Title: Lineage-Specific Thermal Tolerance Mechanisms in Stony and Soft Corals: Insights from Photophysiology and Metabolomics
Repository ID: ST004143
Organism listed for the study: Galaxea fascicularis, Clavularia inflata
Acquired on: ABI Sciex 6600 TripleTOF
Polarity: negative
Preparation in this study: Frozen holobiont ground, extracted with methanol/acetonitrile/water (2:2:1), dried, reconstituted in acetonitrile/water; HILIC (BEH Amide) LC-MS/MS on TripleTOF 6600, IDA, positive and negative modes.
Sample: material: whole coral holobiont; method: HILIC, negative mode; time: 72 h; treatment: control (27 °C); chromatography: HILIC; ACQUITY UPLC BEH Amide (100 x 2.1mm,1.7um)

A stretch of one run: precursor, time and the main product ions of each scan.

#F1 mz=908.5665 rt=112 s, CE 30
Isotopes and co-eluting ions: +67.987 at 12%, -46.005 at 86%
193.0254 = 11
397.1315 = 15
419.2581 = 8
719.4466 = 10
719.4684 = 49
745.4613 = 26
745.4868 = 88
746.4661 = 23
746.4924 = 96
750.5524 = 37
789.5162 = 27
804.5295 = 32
804.5555 = 100
804.5910 = 41
804.6099 = 16
880.5673 = 28
908.5678 = 11

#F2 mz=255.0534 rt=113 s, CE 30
42.0004 = 11
79.9592 = 84
80.9653 = 46
116.0505 = 18
157.0800 = 100

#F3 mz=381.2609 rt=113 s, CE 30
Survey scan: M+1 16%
57.0368 = 7
85.0289 = 18
97.0320 = 9
100.0061 = 10
129.0199 = 20
130.0200 = 12
130.0877 = 9
136.0525 = 5
137.0643 = 10
139.0768 = 12
153.1266 = 10
155.1049 = 36
165.0650 = 13
166.0138 = 8
179.1433 = 12
183.1012 = 62
185.1213 = 8
195.1419 = 23
211.0613 = 60
223.1357 = 9
345.2234 = 11
381.2589 = 100

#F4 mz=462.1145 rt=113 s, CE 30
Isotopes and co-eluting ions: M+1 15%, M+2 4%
70.0295 = 6
120.0119 = 6
148.0065 = 100

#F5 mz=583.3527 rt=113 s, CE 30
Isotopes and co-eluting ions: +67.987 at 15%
320.2848 = 5
364.2861 = 12
394.2881 = 100
583.3515 = 4

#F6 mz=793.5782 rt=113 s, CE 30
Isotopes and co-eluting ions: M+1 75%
303.2294 = 5
752.5546 = 100

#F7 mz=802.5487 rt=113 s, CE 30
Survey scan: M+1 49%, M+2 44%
728.5500 = 4
750.5458 = 4
752.5598 = 100
802.5468 = 6

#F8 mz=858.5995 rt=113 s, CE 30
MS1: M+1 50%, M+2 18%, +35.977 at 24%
103.0038 = 4
327.2289 = 19
739.5115 = 7
754.5871 = 18
784.5716 = 100
858.5987 = 34

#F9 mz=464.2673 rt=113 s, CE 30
78.9574 = 17
140.0105 = 23
150.0016 = 30
152.9931 = 17
196.0347 = 100
239.2408 = 8
267.2665 = 62
375.2288 = 9
403.2646 = 15

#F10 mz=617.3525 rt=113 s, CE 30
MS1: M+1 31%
419.2590 = 4
423.2980 = 4
478.3248 = 14
540.3203 = 4
590.3465 = 100
617.3527 = 54

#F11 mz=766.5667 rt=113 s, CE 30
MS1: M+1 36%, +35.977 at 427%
303.2361 = 10
480.3238 = 2
480.3559 = 6
590.3314 = 7
692.4806 = 1
728.5479 = 4
766.5627 = 100

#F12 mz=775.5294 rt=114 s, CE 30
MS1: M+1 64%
61.9881 = 100
712.5382 = 26
715.5372 = 49
715.5623 = 54
748.5230 = 18

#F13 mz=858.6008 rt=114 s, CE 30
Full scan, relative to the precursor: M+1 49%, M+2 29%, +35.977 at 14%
327.2292 = 18
739.5104 = 7
784.5694 = 100
858.6068 = 15

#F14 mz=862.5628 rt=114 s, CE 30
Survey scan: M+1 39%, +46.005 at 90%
61.9878 = 9
79.9574 = 3
94.9815 = 39
148.0077 = 3
681.5015 = 14
740.5016 = 15
743.5364 = 12
752.5116 = 5
752.5462 = 5
784.5873 = 76
788.5471 = 15
788.5881 = 5
800.5737 = 5
862.5594 = 100

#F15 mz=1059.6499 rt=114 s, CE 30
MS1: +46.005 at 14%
103.0026 = 10
681.4576 = 9
681.5070 = 24
707.5040 = 6
707.5451 = 13
766.5347 = 17
766.5787 = 35
766.5957 = 7
870.5805 = 100

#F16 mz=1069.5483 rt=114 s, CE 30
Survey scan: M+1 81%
870.5698 = 1
1069.5573 = 100

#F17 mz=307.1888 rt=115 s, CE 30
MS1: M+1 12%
57.0377 = 17
83.0514 = 29
89.0271 = 4
95.0550 = 13
117.9245 = 30
123.0837 = 8
129.0568 = 5
132.0804 = 100
142.0894 = 22
147.1128 = 11
159.1171 = 6
161.1400 = 23
236.0371 = 7

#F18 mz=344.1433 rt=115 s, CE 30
99.0070 = 4
128.0707 = 100
138.0554 = 14
155.0785 = 8
228.0777 = 23

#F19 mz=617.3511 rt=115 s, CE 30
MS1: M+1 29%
464.3115 = 7
540.3029 = 15
558.3217 = 9
590.3455 = 100
617.3518 = 76

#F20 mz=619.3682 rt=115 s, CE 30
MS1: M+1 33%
421.2692 = 4
542.3235 = 7
560.3314 = 5
592.3600 = 100
619.3717 = 82

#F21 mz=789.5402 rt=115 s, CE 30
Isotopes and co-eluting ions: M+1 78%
61.9886 = 100
712.5208 = 20
712.5497 = 22
729.5502 = 11
729.5784 = 8

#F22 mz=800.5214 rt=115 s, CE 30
301.2162 = 5
715.5370 = 8
726.5431 = 100
740.5797 = 12
750.5453 = 91
773.5508 = 6

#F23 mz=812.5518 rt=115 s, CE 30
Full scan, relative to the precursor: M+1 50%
614.4483 = 1
727.5506 = 1
735.5148 = 1
738.5022 = 1
738.5372 = 1
752.5565 = 6
753.5181 = 1
785.5485 = 12
812.5557 = 100

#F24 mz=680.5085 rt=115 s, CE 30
464.2902 = 4
491.3240 = 4
564.3311 = 6
591.3433 = 7
653.4963 = 100
680.5090 = 50

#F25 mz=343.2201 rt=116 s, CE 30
59.0168 = 12
61.9879 = 28
112.0383 = 8
116.9291 = 4
126.0587 = 20
127.0637 = 31
130.0864 = 68
137.0209 = 23
150.1270 = 10
154.0598 = 15
185.1623 = 100
194.1111 = 22
194.1228 = 6
283.2550 = 13
299.2319 = 14

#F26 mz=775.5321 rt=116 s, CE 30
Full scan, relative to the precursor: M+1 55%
61.9881 = 100
714.5075 = 7
714.5421 = 10
714.5721 = 5
715.5493 = 62
715.5760 = 46
716.4602 = 5
748.5283 = 5
775.5392 = 46

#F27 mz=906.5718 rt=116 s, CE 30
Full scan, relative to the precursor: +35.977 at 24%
94.9776 = 20
95.0638 = 4
103.0051 = 9
139.0499 = 15
141.0199 = 24
166.0182 = 31
191.0182 = 13
193.0252 = 91
630.3135 = 11
647.3165 = 23
723.4883 = 6
752.5535 = 25
766.5322 = 19
816.5441 = 85
879.6073 = 27
906.5748 = 100

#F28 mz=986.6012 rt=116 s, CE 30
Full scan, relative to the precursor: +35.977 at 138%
148.0083 = 48
187.0472 = 16
191.0185 = 31
193.0254 = 74
708.3811 = 40
861.5349 = 100
861.5685 = 11
894.6363 = 34

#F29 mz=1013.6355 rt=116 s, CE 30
102.9991 = 7
213.0093 = 10
246.0650 = 31
357.2004 = 100
505.3483 = 74
695.3367 = 52
791.5519 = 19
824.5757 = 57
931.5513 = 61
953.4818 = 82
953.5229 = 61
953.5511 = 41
1013.6227 = 42

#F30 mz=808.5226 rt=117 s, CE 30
79.9588 = 7
94.9807 = 72
277.2131 = 6
301.2142 = 8
331.2646 = 6
532.4756 = 12
592.3837 = 5
619.3694 = 100
628.5490 = 8
628.5848 = 5
704.4648 = 6
712.5042 = 7
712.5290 = 21
726.5373 = 12
726.5605 = 9
734.5082 = 6
734.5728 = 15
751.5506 = 7
756.5678 = 7
756.6036 = 12
758.5499 = 25
808.5240 = 75
